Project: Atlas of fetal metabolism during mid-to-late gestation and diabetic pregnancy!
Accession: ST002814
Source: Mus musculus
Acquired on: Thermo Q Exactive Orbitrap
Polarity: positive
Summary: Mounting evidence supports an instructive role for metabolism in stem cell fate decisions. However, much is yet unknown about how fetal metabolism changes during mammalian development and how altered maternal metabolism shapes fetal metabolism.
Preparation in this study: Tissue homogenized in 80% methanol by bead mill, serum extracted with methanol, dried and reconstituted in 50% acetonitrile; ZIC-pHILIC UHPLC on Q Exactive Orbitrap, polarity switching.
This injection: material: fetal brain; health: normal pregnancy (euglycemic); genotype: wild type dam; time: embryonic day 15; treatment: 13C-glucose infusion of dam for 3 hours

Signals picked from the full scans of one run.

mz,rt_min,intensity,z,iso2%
135.0664,4.86,2.6e4,-,-
84.0812,4.86,1.8e4,-,-
118.0920,4.92,2.2e5,-,-
235.1646,4.92,1.9e5,1,-
150.1060,4.92,1.9e5,-,-
341.1347,4.92,1.7e5,-,-
307.0430,4.92,1.6e5,-,-
118.0952,4.92,1.5e5,-,-
118.0784,4.92,1.3e5,-,-
372.1502,4.92,9.4e4,-,-
118.0662,4.92,7.9e4,-,-
150.0825,4.92,6.0e4,-,-
176.1391,4.92,5.2e4,-,-
204.1648,4.92,4.7e4,-,-
201.1957,4.92,3.3e4,-,-
439.1927,4.92,2.3e4,-,-
224.1275,4.92,1.7e4,-,-
150.0784,4.97,2.1e5,-,-
150.0518,4.97,1.6e5,-,-
150.0395,4.97,1.4e5,-,-
119.0161,4.97,1.4e5,-,-
243.0525,4.97,1.1e5,-,-
375.2017,4.97,4.3e4,-,-
106.0501,4.97,4.3e4,-,-
354.1471,4.97,3.8e4,-,-
154.0440,4.97,3.6e4,-,-
205.0673,4.97,3.2e4,-,-
278.6123,4.97,2.7e4,-,-
310.1749,4.97,2.0e4,-,-
274.1041,4.97,1.5e4,-,-
118.1045,5.02,1.9e5,-,-
136.0424,5.02,1.1e5,-,-
205.1739,5.02,7.8e4,-,-
205.0867,5.02,6.1e4,-,-
308.1595,5.02,4.1e4,-,-
205.0212,5.02,4.0e4,-,-
191.0547,5.02,4.0e4,-,-
406.1808,5.02,3.2e4,-,-
188.1378,5.02,3.2e4,-,-
250.0916,5.02,3.2e4,-,-
272.0974,5.02,2.5e4,-,-
146.0598,5.07,2.1e5,1,-
213.1228,5.07,1.8e5,-,-
150.0086,5.07,1.5e5,-,-
144.0805,5.07,1.1e5,-,-
132.0654,5.07,9.8e4,-,-
114.0551,5.07,6.8e4,-,-
170.0597,5.07,5.4e4,-,-
218.1132,5.07,5.2e4,-,-
176.1279,5.07,4.5e4,-,-
201.0860,5.07,4.2e4,-,-
129.0659,5.07,3.6e4,-,-
443.2276,5.07,3.2e4,-,-
336.1756,5.07,2.9e4,-,-
138.0371,5.07,2.8e4,-,-
275.1593,5.07,2.6e4,-,-
174.1235,5.07,2.5e4,-,-
456.1025,5.07,2.2e4,-,-
236.1124,5.07,1.7e4,-,-
81.0452,5.07,1.5e4,-,-
205.0818,5.12,1.2e5,1,-
159.0914,5.12,8.1e4,-,-
205.0176,5.12,5.8e4,-,-
184.0713,5.12,5.5e4,-,-
509.1146,5.12,4.3e4,-,-
138.0721,5.12,3.6e4,-,-
420.1964,5.12,2.7e4,-,-
130.0645,5.12,2.6e4,-,-
188.0013,5.12,2.6e4,-,-
124.0969,5.12,2.4e4,-,-
178.0861,5.12,2.2e4,-,-
266.1016,5.12,2.2e4,-,-
174.1123,5.12,2.1e4,-,-
159.0762,5.12,2.0e4,-,-
616.0720,5.12,1.7e4,-,-
261.1438,5.17,1.4e5,1,-
212.0117,5.17,1.4e5,-,-
146.0809,5.17,8.6e4,-,-
295.1281,5.17,7.5e4,-,-
200.9754,5.17,7.2e4,-,-
201.1267,5.17,7.1e4,-,-
327.0070,5.17,6.8e4,-,-
261.0839,5.17,6.5e4,-,-
199.0632,5.17,5.4e4,-,-
431.0632,5.17,5.1e4,-,-
483.1181,5.17,4.9e4,-,-
138.0973,5.17,4.8e4,-,-
182.0479,5.17,4.3e4,-,-
428.0796,5.17,4.3e4,-,-
138.0111,5.17,4.2e4,-,-
201.0817,5.17,4.1e4,-,-
527.0516,5.17,3.4e4,-,-
656.1466,5.17,3.3e4,-,-
410.1229,5.17,3.0e4,-,-
631.1079,5.17,2.6e4,-,-
245.1602,5.23,1.8e5,1,-
279.0288,5.23,1.1e5,-,-
371.1568,5.23,1.1e5,-,-
512.1726,5.23,1.0e5,-,-
239.0076,5.23,9.8e4,-,-
445.0599,5.23,8.4e4,-,-
147.0762,5.23,8.4e4,-,-
645.1048,5.23,7.6e4,-,-
232.0939,5.23,7.6e4,-,-
245.0155,5.23,6.6e4,-,-
301.0106,5.23,6.1e4,-,-
119.0703,5.23,5.3e4,-,-
509.0410,5.23,4.9e4,-,-
501.0550,5.23,4.7e4,-,-
409.0819,5.23,3.8e4,-,-
412.1387,5.23,3.8e4,-,-
382.0919,5.23,3.6e4,-,-
287.0146,5.23,3.3e4,-,-
82.9892,5.23,3.0e4,-,-
538.0946,5.23,2.8e4,-,-
232.1175,5.23,2.6e4,-,-
336.0867,5.23,2.5e4,-,-
512.0980,5.23,2.5e4,-,-
450.0946,5.23,2.5e4,-,-
439.0518,5.23,2.4e4,-,-
192.0863,5.23,2.4e4,-,-
165.0308,5.23,2.3e4,-,-
186.1235,5.23,2.2e4,-,-
634.1649,5.23,1.9e4,-,-
290.2680,5.23,1.7e4,-,-
213.1593,5.23,1.3e4,-,-
212.0840,5.28,1.4e5,-,-
220.1174,5.28,1.4e5,-,-
192.1593,5.28,1.0e5,-,-
164.0915,5.28,1.0e5,-,-
162.1122,5.28,6.0e4,-,-
322.0517,5.28,5.9e4,-,-
380.1301,5.28,4.6e4,-,-
201.1595,5.28,4.4e4,-,-
197.0580,5.28,4.0e4,-,-
215.1386,5.28,3.3e4,-,-
234.0967,5.28,3.0e4,-,-
101.0600,5.28,3.0e4,-,-
244.1171,5.28,2.5e4,-,-
246.1332,5.28,2.3e4,-,-
429.2445,5.28,2.0e4,-,-
301.1499,5.28,1.9e4,-,-
74.0970,5.28,1.7e4,-,-
203.1831,5.28,1.7e4,-,-
169.1219,5.28,1.6e4,-,-
348.1409,5.33,1.6e5,-,-
243.9928,5.33,5.6e4,-,-
192.0499,5.33,5.4e4,-,-
448.1810,5.33,5.4e4,-,-
244.0818,5.33,4.9e4,-,-
359.1836,5.33,4.7e4,-,-
200.9784,5.33,4.7e4,-,-
276.1952,5.33,4.3e4,-,-
452.1226,5.33,3.9e4,-,-
244.0752,5.33,3.9e4,-,-
278.1340,5.33,3.6e4,-,-
248.1056,5.33,2.6e4,-,-
238.1278,5.33,2.6e4,-,-
196.0800,5.33,2.4e4,-,-
380.1904,5.33,2.3e4,-,-
482.2233,5.33,2.1e4,-,-
195.1218,5.33,1.9e4,-,-
227.0691,5.33,1.6e4,-,-
212.1756,5.38,1.5e5,-,-
224.1124,5.38,1.3e5,-,-
212.0862,5.38,1.2e5,-,-
212.1116,5.38,1.2e5,-,-
212.1050,5.38,1.1e5,-,-
245.0894,5.38,8.3e4,-,-
466.1186,5.38,7.9e4,-,-
158.0445,5.38,7.8e4,-,-
260.0693,5.38,6.6e4,-,-
247.1024,5.38,6.0e4,-,-
238.0740,5.38,5.3e4,-,-
217.1543,5.38,5.0e4,-,-
249.1084,5.38,4.8e4,-,-
203.1023,5.38,4.6e4,-,-
188.1278,5.38,4.6e4,-,-
266.1229,5.38,4.4e4,-,-
197.0530,5.38,3.7e4,-,-
348.0658,5.38,3.5e4,-,-
212.1371,5.38,3.2e4,-,-
182.1020,5.38,3.1e4,-,-
282.0825,5.38,2.2e4,-,-
146.0268,5.38,1.9e4,-,-
173.0806,5.38,1.8e4,-,-
122.0811,5.38,1.8e4,-,-
159.0649,5.38,1.7e4,-,-
186.0759,5.38,1.7e4,-,-
247.1284,5.38,1.7e4,-,-
180.1592,5.38,1.6e4,-,-
84.0811,5.43,8.3e4,-,-
292.1494,5.43,7.0e4,-,-
396.1074,5.43,5.9e4,-,-
127.0502,5.43,4.4e4,-,-
152.0373,5.43,4.3e4,-,-
422.1035,5.43,3.5e4,-,-
243.9886,5.43,3.4e4,-,-
391.1809,5.43,3.4e4,-,-
177.0866,5.43,3.1e4,-,-
